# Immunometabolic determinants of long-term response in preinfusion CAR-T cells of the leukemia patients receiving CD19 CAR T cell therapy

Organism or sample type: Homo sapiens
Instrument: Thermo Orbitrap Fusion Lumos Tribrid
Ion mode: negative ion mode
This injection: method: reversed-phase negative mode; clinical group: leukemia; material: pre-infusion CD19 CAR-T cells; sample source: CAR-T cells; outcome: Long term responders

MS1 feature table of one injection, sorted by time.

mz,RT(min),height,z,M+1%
611.0350,8.53,1.5e5,-,-
574.9958,8.53,1.3e5,-,-
494.9897,8.53,1.3e5,-,-
603.0086,8.53,1.2e5,-,-
563.0537,8.53,1.2e5,-,-
577.0500,8.53,1.2e5,-,-
639.0291,8.53,9.2e4,-,-
229.0096,8.53,9.2e4,-,-
711.0268,8.53,8.6e4,-,-
178.9940,8.53,8.5e4,-,-
553.0502,8.53,7.9e4,-,-
316.9858,8.54,9.0e4,-,-
585.0380,8.54,8.5e4,-,-
561.0751,8.55,6.7e4,-,-
533.0431,8.56,2.2e5,-,-
517.0314,8.56,2.1e5,-,-
579.0282,8.56,2.1e5,-,-
519.0087,8.56,2.0e5,-,-
201.0733,8.56,1.9e5,-,-
561.0182,8.56,1.8e5,-,-
524.9996,8.56,1.6e5,-,-
645.0373,8.56,1.4e5,-,-
599.0352,8.56,1.3e5,-,-
146.9237,8.56,1.3e5,-,-
426.9837,8.56,1.2e5,-,-
595.0017,8.56,1.1e5,-,-
299.0131,8.56,9.5e4,-,-
542.9898,8.56,9.0e4,-,-
627.0085,8.56,8.2e4,-,-
111.0202,8.56,7.7e4,-,-
531.0088,8.57,1.9e5,-,-
573.0185,8.57,1.4e5,-,-
547.0592,8.57,1.2e5,-,-
229.1810,8.58,1.3e5,-,-
651.0277,8.58,1.2e5,-,-
215.1661,8.58,1.0e5,-,-
569.0047,8.58,9.3e4,-,-
202.0517,8.59,2.0e5,-,-
591.0283,8.59,1.5e5,-,-
492.9930,8.59,1.3e5,-,-
202.1339,8.59,1.1e5,-,-
575.0543,8.59,1.0e5,-,-
194.9250,8.59,8.3e4,-,-
269.0034,8.60,6.2e4,-,-
525.0372,8.61,1.3e5,-,-
506.9893,8.61,1.2e5,-,-
565.0309,8.61,9.6e4,-,-
557.0439,8.61,8.8e4,-,-
441.0363,8.61,8.1e4,-,-
456.0177,8.61,6.8e4,-,-
500.2792,8.61,3.4e5,1,29
202.0461,8.61,2.9e5,-,-
569.0242,8.61,2.2e5,-,-
277.1449,8.61,1.6e5,-,-
579.0083,8.61,1.5e5,-,-
526.9959,8.61,1.5e5,-,-
577.0119,8.61,1.4e5,-,-
631.0212,8.61,1.1e5,-,-
548.9992,8.61,1.1e5,-,-
552.9921,8.61,9.8e4,-,-
679.0223,8.61,9.7e4,-,-
555.0469,8.61,8.4e4,-,-
603.0481,8.61,6.6e4,-,-
472.9864,8.62,8.5e4,-,-
593.0051,8.62,7.6e4,-,-
551.0338,8.63,2.2e5,-,-
514.9959,8.63,1.9e5,-,-
547.0023,8.63,1.9e5,-,-
555.0082,8.63,1.9e5,-,-
563.0340,8.63,1.8e5,-,-
539.0155,8.63,1.6e5,-,-
593.0447,8.63,1.6e5,-,-
557.0053,8.63,1.3e5,-,-
605.0246,8.63,1.2e5,-,-
591.0082,8.63,1.2e5,-,-
597.0565,8.63,1.1e5,-,-
613.0112,8.63,1.0e5,-,-
462.9838,8.63,1.0e5,-,-
516.9930,8.63,9.7e4,-,-
617.0043,8.63,9.5e4,-,-
673.0304,8.63,9.5e4,-,-
609.0382,8.63,8.8e4,-,-
530.9897,8.63,7.3e4,-,-
233.1546,8.63,6.7e4,-,-
541.0123,8.64,1.7e5,-,-
599.0147,8.64,1.5e5,-,-
629.0252,8.64,1.4e5,-,-
675.0477,8.64,8.9e4,-,-
248.9969,8.64,8.7e4,-,-
607.0017,8.64,6.9e4,-,-
605.0450,8.64,6.9e4,-,-
581.0244,8.65,2.0e5,-,-
559.0020,8.65,1.4e5,-,-
593.0248,8.65,1.1e5,-,-
520.9861,8.65,1.0e5,-,-
643.0196,8.65,1.0e5,-,-
508.9864,8.65,9.2e4,-,-
423.0260,8.65,9.1e4,-,-
683.0343,8.65,8.8e4,-,-
493.0497,8.65,8.1e4,-,-
319.0196,8.65,7.9e4,-,-
256.9851,8.65,7.3e4,-,-
488.9805,8.65,6.1e4,-,-
583.0208,8.66,1.0e5,-,-
563.0155,8.67,1.8e5,-,-
540.9924,8.67,1.1e5,-,-
623.0143,8.67,1.1e5,-,-
657.0575,8.67,9.5e4,-,-
392.9803,8.68,6.2e4,-,-
621.0382,8.69,8.9e4,-,-
145.0509,8.69,8.5e4,-,-
176.9980,8.69,8.3e4,-,-
487.0403,8.69,7.7e4,-,-
190.9941,8.69,7.4e4,-,-
536.9990,8.70,1.0e5,-,-
587.0346,8.70,8.8e4,-,-
564.9919,8.71,9.2e4,-,-
587.0147,8.72,2.0e5,-,-
500.2790,8.72,1.2e5,-,-
627.0288,8.72,8.9e4,-,-
205.0091,8.72,8.2e4,-,-
576.9913,8.72,7.5e4,-,-
178.9940,8.72,7.4e4,-,-
577.0502,8.72,7.0e4,-,-
808.3121,8.74,2.6e5,-,-
523.0022,8.74,2.1e5,-,-
526.2952,8.74,1.3e5,-,-
518.9895,8.74,1.3e5,-,-
572.9984,8.74,1.3e5,-,-
603.0285,8.74,1.2e5,-,-
607.0219,8.74,1.2e5,-,-
615.0080,8.74,1.1e5,-,-
595.0218,8.74,1.1e5,-,-
532.9859,8.74,1.1e5,-,-
560.9984,8.74,1.1e5,-,-
238.9949,8.74,1.1e5,-,-
605.0045,8.74,9.0e4,-,-
575.0341,8.74,9.0e4,-,-
581.0048,8.74,8.6e4,-,-
555.0471,8.74,7.5e4,-,-
428.9806,8.74,7.5e4,-,-
583.0403,8.75,1.9e5,-,-
543.0087,8.75,1.6e5,-,-
693.0376,8.75,9.5e4,-,-
266.9879,8.75,7.9e4,-,-
473.0424,8.75,6.6e4,-,-
655.0428,8.75,5.8e4,-,-
561.0374,8.76,2.1e5,-,-
601.0309,8.76,1.8e5,-,-
201.0734,8.76,1.7e5,-,-
633.0377,8.76,1.3e5,-,-
661.0324,8.76,1.3e5,-,-
615.0470,8.76,1.3e5,-,-
748.5708,8.76,1.2e5,-,-
611.0136,8.76,1.2e5,-,-
173.9264,8.76,1.1e5,-,-
832.6047,8.76,1.1e5,-,-
497.0610,8.76,1.0e5,-,-
131.0352,8.76,9.4e4,-,-
715.0419,8.76,7.7e4,-,-
544.9856,8.76,6.8e4,-,-
441.0365,8.76,6.6e4,-,-
178.2925,8.77,3.0e5,-,-
683.0339,8.77,1.0e5,-,-
584.9983,8.77,9.9e4,-,-
665.0434,8.77,8.9e4,-,-
528.9924,8.77,8.6e4,-,-
201.6818,8.78,3.4e5,-,-
643.0419,8.78,1.4e5,-,-
679.0224,8.78,1.0e5,-,-
496.9867,8.78,7.3e4,-,-
270.9815,8.78,6.5e4,-,-
417.0363,8.78,6.4e4,-,-
619.0209,8.80,1.3e5,-,-
808.2844,8.81,1.3e5,-,-
589.0119,8.81,1.2e5,-,-
255.0059,8.81,9.2e4,-,-
192.9903,8.81,9.1e4,-,-
377.0228,8.81,7.9e4,-,-
587.0346,8.81,7.4e4,-,-
631.0419,8.81,7.4e4,-,-
402.9838,8.81,7.1e4,-,-
254.9875,8.81,6.9e4,-,-
542.9895,8.81,6.7e4,-,-
465.0551,8.81,6.5e4,-,-
353.0237,8.81,5.8e4,-,-
579.0655,8.81,5.5e4,-,-
185.0034,8.81,5.3e4,-,-
609.0181,8.82,7.5e4,-,-
411.0267,8.82,6.5e4,-,-
129.9367,8.83,9.3e4,-,-
127.0153,8.83,7.1e4,-,-
129.0197,8.83,6.4e4,-,-
327.2546,8.85,2.4e5,-,-
372.1436,8.85,1.6e5,-,-
697.0483,8.85,9.4e4,-,-
675.0486,8.85,9.0e4,-,-
443.0335,8.85,7.2e4,-,-
509.0428,8.85,6.6e4,-,-
313.1646,8.85,5.5e4,-,-
647.0159,8.86,7.0e4,-,-
330.9828,8.86,6.0e4,-,-
639.0289,8.87,7.0e4,-,-
659.0145,8.87,6.4e4,-,-
575.0544,8.87,5.6e4,-,-
808.3122,8.87,2.6e5,-,-
202.0268,8.87,2.1e5,-,-
202.1261,8.87,1.8e5,-,-
187.9423,8.87,1.0e5,-,-
645.0381,8.87,8.3e4,-,-
194.9250,8.87,7.8e4,-,-
631.0204,8.87,6.8e4,-,-
184.9168,8.87,5.6e4,-,-
255.0061,8.88,8.2e4,-,-
725.0453,8.88,6.7e4,-,-
521.0439,8.89,6.8e4,-,-
392.9809,8.89,6.8e4,-,-
647.0528,8.90,1.0e5,-,-
657.0585,8.90,9.6e4,-,-
806.5844,8.90,8.9e4,-,-
595.0407,8.90,8.7e4,-,-
242.9875,8.90,7.5e4,-,-
766.5399,8.90,7.5e4,-,-
885.5522,8.90,7.1e4,-,-
663.0268,8.90,6.7e4,-,-
593.0050,8.90,6.2e4,-,-
641.0249,8.91,7.3e4,-,-
679.0230,8.91,7.0e4,-,-
438.9837,8.92,5.4e4,-,-
312.1725,8.93,2.5e5,-,-
208.9838,8.93,7.1e4,-,-
201.9076,8.93,6.2e4,-,-
229.1810,8.94,8.7e4,-,-
559.0413,8.94,5.8e4,-,-
474.9831,8.95,6.2e4,-,-
339.2007,8.96,1.5e5,-,-
206.9872,8.96,7.4e4,-,-
683.0337,8.96,6.9e4,-,-
328.9862,8.96,5.8e4,-,-
385.0293,8.96,5.0e4,-,-
201.0716,8.97,1.7e5,-,-
343.0200,8.97,7.8e4,-,-
615.0079,8.97,7.6e4,-,-
390.9841,8.97,7.3e4,-,-
173.0037,8.97,6.3e4,-,-
423.0262,8.97,6.3e4,-,-
126.9052,8.97,6.1e4,-,-
603.0483,8.97,5.8e4,-,-
307.0194,8.97,5.8e4,-,-
729.0557,8.97,5.6e4,-,-
353.0242,8.97,5.1e4,-,-
555.0471,8.97,5.0e4,-,-
808.3122,8.98,2.4e5,-,-
313.2394,8.98,9.8e4,-,-
252.9910,8.98,9.6e4,-,-
591.0084,8.98,9.3e4,-,-
192.9903,8.98,8.2e4,-,-
711.0277,8.98,7.2e4,-,-
575.0545,8.98,7.0e4,-,-
631.0424,8.98,6.2e4,-,-
595.0012,8.98,6.2e4,-,-
635.0150,8.98,5.9e4,-,-
363.0256,8.98,5.6e4,-,-
493.0498,8.98,5.6e4,-,-
488.0239,8.98,5.5e4,-,-
455.0337,8.98,5.0e4,-,-
256.8468,9.00,6.4e4,-,-
111.0202,9.00,5.9e4,-,-
270.9816,9.01,6.0e4,-,-
609.0384,9.01,5.4e4,-,-
625.0110,9.02,8.2e4,-,-
623.0352,9.02,7.0e4,-,-
154.9929,9.04,5.5e4,-,-
591.0284,9.05,7.1e4,-,-
603.0091,9.05,6.8e4,-,-
202.1359,9.05,6.6e4,-,-
341.2703,9.05,6.5e4,-,-
679.0587,9.05,5.7e4,-,-
489.0371,9.05,5.6e4,-,-
775.0402,9.05,5.1e4,-,-
805.5804,9.06,3.2e5,-,-
828.5731,9.06,2.0e5,-,-
831.5966,9.06,1.8e5,-,-
202.1213,9.06,1.1e5,-,-
846.5869,9.06,1.1e5,-,-
854.5916,9.06,1.0e5,-,-
581.0048,9.06,8.4e4,-,-
748.5304,9.06,7.5e4,-,-
368.9800,9.06,5.7e4,-,-
507.0464,9.06,5.3e4,-,-
599.0362,9.07,6.4e4,-,-
417.0362,9.07,5.1e4,-,-
184.9168,9.07,5.0e4,-,-
202.2494,9.07,8.3e4,-,-
766.5410,9.07,6.8e4,-,-
111.0202,9.07,4.9e4,-,-
808.3129,9.09,1.7e5,-,-
609.0185,9.09,8.3e4,-,-
461.0439,9.09,4.9e4,-,-
230.9884,9.10,5.1e4,-,-
449.0431,9.10,4.8e4,-,-
202.9918,9.11,5.4e4,-,-
757.0497,9.13,5.6e4,-,-
725.0451,9.13,5.5e4,-,-
584.9985,9.13,4.8e4,-,-
178.2926,9.14,3.3e5,-,-
639.0293,9.14,8.4e4,-,-
199.0235,9.14,7.7e4,-,-
605.0255,9.14,6.6e4,-,-
319.0197,9.14,6.6e4,-,-
637.0106,9.14,6.1e4,-,-
525.0564,9.14,5.5e4,-,-
555.0287,9.14,4.9e4,-,-
528.3106,9.15,9.1e4,-,-
647.0522,9.16,6.5e4,-,-
202.1087,9.17,1.4e5,-,-
631.0218,9.23,6.5e4,-,-
202.4742,9.24,2.9e5,-,-
299.2597,9.25,1.0e5,-,-
599.0360,9.25,5.2e4,-,-
194.9071,9.25,5.1e4,-,-
202.1159,9.26,1.3e5,-,-
647.0158,9.26,7.1e4,-,-
423.0265,9.26,6.6e4,-,-
615.0089,9.26,6.6e4,-,-
545.0443,9.26,6.0e4,-,-
669.0178,9.26,5.6e4,-,-
409.0302,9.26,5.5e4,-,-
493.0500,9.26,5.3e4,-,-
292.9856,9.27,6.4e4,-,-
609.0187,9.27,6.3e4,-,-
711.0283,9.27,5.8e4,-,-
171.0080,9.27,5.6e4,-,-
258.9818,9.27,5.5e4,-,-
555.0292,9.27,5.2e4,-,-
775.0408,9.29,5.1e4,-,-
202.4762,9.30,2.6e5,-,-
850.5623,9.30,2.2e5,1,50
202.1119,9.30,2.0e5,-,-
852.5770,9.30,1.3e5,-,-
683.0338,9.30,7.8e4,-,-
571.0026,9.30,7.7e4,-,-
389.0234,9.30,7.6e4,-,-
766.5410,9.30,6.9e4,-,-
657.0196,9.30,6.6e4,-,-
757.0510,9.30,5.5e4,-,-
593.0058,9.30,5.4e4,-,-
557.0057,9.30,5.4e4,-,-
627.0290,9.30,5.2e4,-,-
525.0379,9.30,5.2e4,-,-
533.0246,9.30,5.2e4,-,-
715.0417,9.31,5.3e4,-,-
270.9817,9.31,4.9e4,-,-
478.2951,9.33,5.0e4,-,-
385.0299,9.33,4.9e4,-,-
126.9052,9.33,4.8e4,-,-
264.1610,9.35,2.1e5,-,-
679.0226,9.35,6.6e4,-,-
285.0172,9.37,4.9e4,-,-
201.3521,9.38,1.5e5,-,-
201.0731,9.41,5.5e4,-,-
637.0119,9.41,5.1e4,-,-
202.4735,9.42,2.7e5,-,-
693.0377,9.43,5.2e4,-,-
436.2845,9.45,6.0e4,-,-
202.0549,9.46,3.2e5,-,-
808.3132,9.46,1.6e5,-,-
342.9831,9.46,9.0e4,-,-
647.0159,9.47,6.1e4,-,-
669.0185,9.47,5.3e4,-,-
146.9232,9.47,5.2e4,-,-
202.0484,9.49,1.9e5,-,-
231.9320,9.54,3.1e5,-,-
605.0053,9.54,5.6e4,-,-
591.0286,9.54,4.9e4,-,-
182.9851,9.58,8.7e4,-,-
711.0281,9.58,5.8e4,-,-
832.6050,9.58,5.7e4,-,-
852.5759,9.58,5.6e4,-,-
599.0142,9.58,5.0e4,-,-
230.9884,9.60,6.1e4,-,-
461.0439,9.62,4.9e4,-,-
202.4753,9.63,3.1e5,-,-
201.3523,9.63,2.5e5,-,-
202.0451,9.63,2.5e5,-,-
202.8092,9.63,2.4e5,-,-
202.1056,9.63,2.3e5,-,-
216.8539,9.63,1.9e5,-,-
390.9843,9.63,6.5e4,-,-
595.0222,9.63,6.4e4,-,-
184.9167,9.63,6.1e4,-,-
675.0482,9.63,5.9e4,-,-
202.1088,9.66,1.6e5,-,-
450.9842,9.66,4.8e4,-,-
114.9343,9.67,2.5e5,-,-
118.9271,9.67,1.8e5,-,-
229.9981,9.69,6.7e4,-,-
202.9917,9.69,5.8e4,-,-
679.0225,9.69,5.7e4,-,-
599.0362,9.69,5.5e4,-,-
